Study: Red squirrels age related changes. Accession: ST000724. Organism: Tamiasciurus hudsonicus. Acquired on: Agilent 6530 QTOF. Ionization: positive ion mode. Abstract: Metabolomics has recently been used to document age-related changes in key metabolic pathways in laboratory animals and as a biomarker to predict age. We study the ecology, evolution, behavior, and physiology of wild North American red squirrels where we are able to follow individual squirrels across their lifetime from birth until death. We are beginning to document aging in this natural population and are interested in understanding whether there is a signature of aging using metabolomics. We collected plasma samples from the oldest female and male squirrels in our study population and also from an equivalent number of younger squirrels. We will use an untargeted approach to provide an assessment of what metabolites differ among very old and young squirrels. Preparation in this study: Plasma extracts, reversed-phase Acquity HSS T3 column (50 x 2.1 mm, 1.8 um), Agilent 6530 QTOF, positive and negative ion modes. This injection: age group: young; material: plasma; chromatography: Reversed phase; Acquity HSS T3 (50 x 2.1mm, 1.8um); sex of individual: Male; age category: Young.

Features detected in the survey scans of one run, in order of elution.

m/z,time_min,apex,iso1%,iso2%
487.349,22.50,4.1e3,-,-
483.314,22.50,4.1e3,-,-
104.107,22.50,3.8e3,-,-
154.598,22.50,3.7e3,-,-
413.283,22.50,3.2e3,-,-
328.158,22.50,3.1e3,-,-
267.647,22.50,3.1e3,-,-
575.400,22.50,3.1e3,-,-
475.329,22.50,3.0e3,-,-
324.163,22.50,2.8e3,-,-
485.323,22.50,2.8e3,-,-
463.338,22.50,9.1e3,35,-
543.327,22.50,4.2e3,-,-
401.267,22.50,4.2e3,32,-
495.360,22.50,2.9e3,-,-
311.257,22.50,2.9e3,-,-
535.333,22.51,1.2e4,-,-
438.299,22.51,8.8e3,-,-
535.827,22.51,5.2e3,-,-
585.375,22.51,4.7e3,-,-
590.296,22.51,3.7e3,-,-
600.325,22.51,3.7e3,-,-
388.759,22.51,3.4e3,-,-
639.410,22.51,3.0e3,-,-
372.311,22.52,1.5e4,-,-
197.120,22.52,1.3e4,20,-
451.793,22.52,1.2e4,25,-
263.237,22.52,1.1e4,24,-
439.283,22.52,8.9e3,-,-
283.642,22.52,7.7e3,27,-
304.156,22.52,5.8e3,39,-
460.778,22.52,5.3e3,45,-
538.816,22.52,4.8e3,106,-
783.998,22.52,4.2e3,-,-
284.641,22.52,3.7e3,-,-
540.315,22.52,3.3e3,-,-
282.643,22.52,3.1e3,-,-
305.153,22.52,3.0e3,-,-
460.288,22.52,2.9e3,-,-
790.501,22.52,2.7e3,-,-
339.289,22.53,8.8e3,25,-
325.273,22.53,7.4e3,-,-
251.201,22.53,5.8e3,-,-
411.208,22.53,4.4e3,-,-
381.242,22.53,3.4e3,-,-
245.225,22.53,3.1e3,-,-
445.792,22.53,3.1e3,65,-
982.662,22.53,3.1e3,72,-
468.310,22.54,1.8e4,33,-
256.264,22.54,9.5e3,-,-
490.297,22.54,5.2e3,-,-
417.301,22.54,4.4e3,33,-
391.330,22.55,1.4e4,26,-
369.346,22.55,6.3e3,-,-
470.801,22.55,3.4e3,-,-
471.317,22.55,2.9e3,-,-
302.650,22.55,6.4e3,42,-
413.768,22.55,5.3e3,-,-
260.658,22.55,3.4e3,-,-
414.275,22.55,2.8e3,-,-
393.298,22.56,7.4e3,-,-
333.241,22.56,5.4e3,32,-
567.845,22.56,4.3e3,81,-
462.313,22.56,3.6e3,-,-
399.769,22.56,3.5e3,-,-
443.324,22.56,3.1e3,-,-
432.775,22.57,9.9e3,-,-
440.312,22.57,9.7e3,-,-
253.216,22.57,8.9e3,-,-
433.290,22.57,8.3e3,-,-
465.323,22.57,8.2e3,39,-
553.265,22.57,7.5e3,-,-
439.291,22.57,7.0e3,-,-
349.272,22.57,6.8e3,-,-
461.325,22.57,5.9e3,-,-
573.365,22.57,4.4e3,-,-
479.336,22.57,3.6e3,-,-
628.316,22.57,3.4e3,-,-
870.554,22.57,3.4e3,-,-
301.649,22.57,3.2e3,-,-
489.333,22.57,3.2e3,-,-
677.459,22.57,3.1e3,-,-
503.334,22.57,3.1e3,-,-
283.261,22.57,2.9e3,-,-
864.542,22.57,2.9e3,-,-
645.435,22.57,2.7e3,-,-
323.198,22.58,1.5e4,21,-
542.323,22.58,1.2e4,-,-
333.152,22.58,1.2e4,24,-
491.335,22.58,1.2e4,36,20
159.093,22.58,9.3e3,22,-
305.244,22.58,8.1e3,19,-
328.150,22.58,6.3e3,37,-
555.352,22.58,4.8e3,46,-
332.151,22.58,4.5e3,-,-
374.156,22.58,4.5e3,-,-
513.348,22.58,4.4e3,49,-
631.454,22.58,4.3e3,-,-
339.149,22.58,3.8e3,-,-
470.381,22.58,3.7e3,-,-
485.332,22.58,3.6e3,-,-
647.440,22.58,3.6e3,-,-
495.326,22.58,3.0e3,-,-
459.316,22.58,2.9e3,-,-
167.104,22.58,2.8e3,-,-
243.210,22.59,6.0e3,-,-
938.641,22.59,4.4e3,62,-
555.845,22.59,3.6e3,62,-
183.137,22.59,2.9e3,-,-
181.121,22.59,2.8e3,-,-
337.271,22.60,1.9e4,-,-
464.317,22.60,1.0e4,-,-
846.558,22.60,5.6e3,50,-
614.343,22.60,4.4e3,-,-
962.643,22.60,3.4e3,56,-
805.024,22.60,1.1e4,46,-
808.032,22.60,1.1e4,85,-
451.323,22.60,6.3e3,-,-
562.332,22.60,5.3e3,-,-
840.541,22.60,5.2e3,60,-
858.520,22.60,4.3e3,50,59
693.445,22.60,3.8e3,47,-
815.012,22.60,2.8e3,-,-
429.335,22.61,6.8e3,36,-
552.833,22.61,6.0e3,103,-
522.828,22.61,2.9e3,-,-
504.311,22.62,1.2e4,-,-
352.182,22.62,9.4e3,-,-
297.278,22.62,7.8e3,-,-
494.354,22.62,4.7e3,-,-
399.309,22.62,4.5e3,-,-
335.254,22.63,1.6e4,21,-
408.774,22.63,6.4e3,58,-
443.329,22.63,6.2e3,-,-
453.350,22.63,5.0e3,-,-
435.345,22.63,4.6e3,-,-
313.274,22.63,4.4e3,-,-
338.274,22.63,4.3e3,-,-
452.319,22.63,3.8e3,-,-
650.439,22.63,3.2e3,-,-
516.343,22.63,3.2e3,-,-
704.448,22.63,3.0e3,51,-
437.306,22.64,1.6e4,-,-
293.181,22.64,7.1e3,-,-
535.349,22.64,6.3e3,44,-
487.355,22.64,5.8e3,-,-
354.176,22.64,4.4e3,-,-
273.666,22.65,1.1e4,12,-
455.317,22.65,7.2e3,-,-
333.244,22.65,6.7e3,-,-
619.434,22.65,4.0e3,-,-
663.459,22.65,3.4e3,-,-
101.965,22.65,3.2e3,-,-
309.239,22.65,2.7e3,-,-
84.960,22.65,1.8e4,-,-
466.330,22.65,1.2e4,-,-
145.954,22.65,1.1e4,-,-
168.982,22.65,1.0e4,16,-
99.969,22.65,8.8e3,-,-
140.995,22.65,8.2e3,-,-
283.279,22.65,6.6e3,-,-
381.208,22.65,6.6e3,-,-
141.959,22.65,6.5e3,-,-
477.342,22.65,5.4e3,-,-
629.440,22.65,4.8e3,-,-
303.231,22.65,3.9e3,-,-
627.423,22.65,3.7e3,-,-
540.498,22.65,3.6e3,-,-
142.991,22.65,3.0e3,-,-
383.207,22.65,2.9e3,-,-
322.210,22.65,2.9e3,-,-
436.344,22.66,1.3e4,-,-
379.283,22.66,9.0e3,-,-
490.816,22.66,8.0e3,-,-
574.388,22.66,7.8e3,-,-
195.138,22.66,4.8e3,-,-
291.648,22.67,7.4e3,-,-
550.383,22.67,7.3e3,-,-
312.161,22.67,4.9e3,-,-
608.326,22.67,4.7e3,-,-
290.649,22.68,1.5e4,38,-
552.831,22.68,1.5e4,97,-
814.010,22.68,1.3e4,66,27
311.163,22.68,9.8e3,-,-
806.527,22.68,5.1e3,53,-
551.832,22.68,3.6e3,-,-
626.297,22.68,3.4e3,-,-
506.359,22.70,4.3e3,-,-
814.512,22.71,8.7e3,68,-
554.331,22.72,5.5e3,53,-
289.649,22.72,4.6e3,-,-
813.010,22.72,4.5e3,68,-
783.998,22.72,4.3e3,90,-
311.664,22.72,3.8e3,-,-
548.827,22.72,3.8e3,-,-
504.307,22.73,1.6e4,31,-
329.248,22.73,1.6e4,29,-
125.986,22.73,1.4e4,-,-
808.032,22.73,1.2e4,95,-
433.783,22.73,9.0e3,-,-
445.782,22.73,7.2e3,-,-
84.960,22.73,5.1e3,-,-
522.823,22.73,4.8e3,-,-
385.169,22.73,3.3e3,-,-
459.808,22.74,1.2e4,-,-
619.293,22.74,1.0e4,47,-
361.169,22.74,6.2e3,-,-
964.657,22.74,5.9e3,67,40
343.196,22.74,4.4e3,-,-
544.843,22.74,3.5e3,55,-
367.195,22.74,2.8e3,-,-
441.300,22.75,1.8e4,31,-
335.255,22.75,1.5e4,22,-
614.345,22.75,1.2e4,-,-
321.240,22.75,7.2e3,-,-
860.534,22.75,4.1e3,-,-
436.345,22.75,3.9e3,-,-
287.236,22.75,3.5e3,-,-
978.673,22.75,3.3e3,61,-
981.681,22.75,2.8e3,-,-
872.574,22.75,2.7e3,-,-
263.237,22.75,1.3e4,-,-
374.326,22.75,1.3e4,-,-
556.374,22.75,1.2e4,44,-
693.459,22.75,9.5e3,59,53
363.294,22.75,9.3e3,-,-
842.554,22.75,8.7e3,57,30
604.315,22.75,8.5e3,47,50
848.573,22.75,8.5e3,50,-
313.274,22.75,7.0e3,-,-
676.470,22.75,5.5e3,-,-
104.107,22.75,5.2e3,-,-
454.331,22.75,3.4e3,-,-
616.269,22.75,3.2e3,-,-
297.277,22.75,3.1e3,-,-
691.459,22.75,2.9e3,-,-
853.537,22.75,2.8e3,-,-
712.425,22.75,2.7e3,-,-
629.439,22.76,1.8e4,46,-
520.342,22.76,1.5e4,37,-
522.357,22.76,1.4e4,-,-
443.313,22.76,1.4e4,29,-
575.390,22.76,1.3e4,-,-
675.481,22.76,9.1e3,-,-
545.352,22.76,8.4e3,-,-
532.355,22.76,7.0e3,-,-
285.222,22.76,5.8e3,-,-
510.363,22.76,5.4e3,-,-
521.345,22.76,5.4e3,-,-
640.367,22.76,4.9e3,-,-
534.387,22.76,4.7e3,-,-
650.441,22.76,4.4e3,-,-
533.368,22.76,4.2e3,-,-
708.427,22.76,4.1e3,-,-
556.853,22.76,4.1e3,-,-
473.322,22.76,3.9e3,-,-
167.069,22.76,3.9e3,-,-
267.267,22.76,3.8e3,-,-
480.337,22.76,3.8e3,-,-
718.441,22.76,3.7e3,62,-
569.366,22.76,3.7e3,-,-
828.536,22.76,3.6e3,-,-
559.388,22.76,3.6e3,-,-
664.427,22.76,3.5e3,-,-
568.345,22.76,3.2e3,-,-
421.327,22.76,3.1e3,-,-
507.360,22.76,3.0e3,-,-
603.426,22.76,2.9e3,-,-
698.440,22.76,2.9e3,-,-
481.338,22.76,2.8e3,-,-
677.461,22.76,2.7e3,-,-
365.275,22.76,2.7e3,-,-
376.171,22.77,1.2e4,36,-
475.339,22.77,9.3e3,-,-
330.166,22.77,7.5e3,35,-
463.342,22.77,7.5e3,-,-
672.422,22.77,7.4e3,-,-
467.206,22.77,7.1e3,-,-
479.341,22.77,7.1e3,-,-
610.410,22.77,6.2e3,-,-
411.252,22.77,6.1e3,-,-
868.561,22.77,5.4e3,-,-
670.407,22.77,5.1e3,-,-
449.329,22.77,5.0e3,-,-
605.437,22.77,4.9e3,50,-
434.791,22.77,4.9e3,-,-
856.566,22.77,4.8e3,67,-
493.348,22.77,4.5e3,-,-
294.671,22.77,4.1e3,-,-
648.435,22.77,4.0e3,-,-
874.580,22.77,3.9e3,71,-
570.358,22.77,3.7e3,-,-
708.434,22.77,3.7e3,-,-
651.432,22.77,3.3e3,-,-
487.313,22.77,3.3e3,-,-
645.437,22.77,3.2e3,-,-
619.456,22.77,3.0e3,-,-
461.327,22.77,2.9e3,-,-
362.191,22.78,1.6e4,36,13
467.315,22.78,1.4e4,-,-
627.430,22.78,6.6e3,-,-
445.331,22.78,6.1e3,-,-
303.227,22.78,5.8e3,-,-
491.358,22.78,5.6e3,-,-
365.198,22.78,5.0e3,-,-
566.330,22.78,4.7e3,-,-
360.220,22.78,4.4e3,-,-
326.222,22.78,4.3e3,-,-
647.441,22.78,4.1e3,-,-
621.420,22.78,3.6e3,-,-
485.347,22.78,3.6e3,-,-
325.213,22.79,1.8e4,-,-
335.167,22.79,1.3e4,-,-
341.163,22.79,5.1e3,-,-
445.326,22.79,5.0e3,38,-
459.335,22.79,3.8e3,-,-
499.339,22.79,3.6e3,-,-
405.300,22.79,3.5e3,-,-
430.179,22.79,3.0e3,-,-
160.101,22.80,6.4e3,-,-
429.299,22.80,6.4e3,-,-
497.345,22.80,5.0e3,-,-
180.614,22.80,4.0e3,-,-
334.172,22.80,3.3e3,-,-
862.581,22.80,2.9e3,-,-
809.557,22.80,2.7e3,-,-
428.791,22.80,1.1e4,-,-
413.325,22.80,1.0e4,-,-
371.259,22.80,5.4e3,-,-
317.243,22.80,4.6e3,-,-
316.231,22.80,3.6e3,-,-
545.399,22.81,1.1e4,-,-
501.374,22.81,1.0e4,-,-
589.429,22.81,1.0e4,44,-
677.476,22.81,6.5e3,-,-
721.506,22.81,5.1e3,61,-
765.532,22.81,3.8e3,67,-
817.672,22.81,3.2e3,-,-
584.466,22.81,2.8e3,-,-
530.358,22.82,1.7e4,37,-
417.329,22.82,2.8e3,-,-
367.316,22.83,4.5e3,-,-
252.643,22.83,4.4e3,-,-
223.169,22.84,7.7e3,-,-
141.960,22.84,7.2e3,-,-
557.369,22.84,5.0e3,-,-
182.968,22.84,4.0e3,-,-
288.671,22.85,1.7e4,32,-
145.955,22.85,1.5e4,-,-
99.969,22.85,1.2e4,-,-
140.995,22.85,9.2e3,-,-
633.310,22.85,5.1e3,-,-
297.656,22.85,4.7e3,-,-
541.391,22.85,4.4e3,-,-
142.990,22.85,4.0e3,-,-
557.858,22.85,3.7e3,-,-
453.336,22.85,7.0e3,36,-
101.965,22.85,4.3e3,-,-
464.370,22.86,6.1e3,-,-
485.306,22.86,6.0e3,33,-
618.327,22.86,3.7e3,-,-
377.302,22.87,8.3e3,28,-
512.382,22.87,7.6e3,-,-
598.386,22.87,6.3e3,-,-
696.425,22.87,3.9e3,-,-
385.237,22.87,3.8e3,-,-
350.301,22.87,3.2e3,-,-
448.348,22.87,2.9e3,-,-
542.324,22.88,1.7e4,-,-
732.478,22.88,1.3e4,44,-
633.466,22.88,1.3e4,44,43
844.563,22.88,8.6e3,-,-
700.453,22.88,6.3e3,47,-
626.452,22.88,6.2e3,-,-
600.369,22.88,6.0e3,-,-
543.345,22.88,5.2e3,-,-
253.649,22.88,4.9e3,-,-
845.578,22.88,4.7e3,66,-
978.708,22.88,4.6e3,66,-
852.542,22.88,4.5e3,54,-
648.416,22.88,4.3e3,-,-
274.672,22.88,4.3e3,-,-
411.245,22.88,4.3e3,43,-
804.562,22.88,3.8e3,-,-
868.546,22.88,3.7e3,-,-
365.267,22.88,3.7e3,-,-
722.447,22.88,3.4e3,-,-
591.413,22.88,3.3e3,-,-
402.793,22.88,2.8e3,-,-
551.434,22.89,1.7e4,-,-
503.371,22.89,1.7e4,38,-
544.342,22.89,1.6e4,-,-
379.282,22.89,1.6e4,-,-
519.347,22.89,9.4e3,-,-
393.219,22.89,9.3e3,-,-
301.213,22.89,8.1e3,-,-
601.446,22.89,7.3e3,-,-
341.201,22.89,6.9e3,-,-
416.224,22.89,6.2e3,-,-
489.350,22.89,6.2e3,-,-
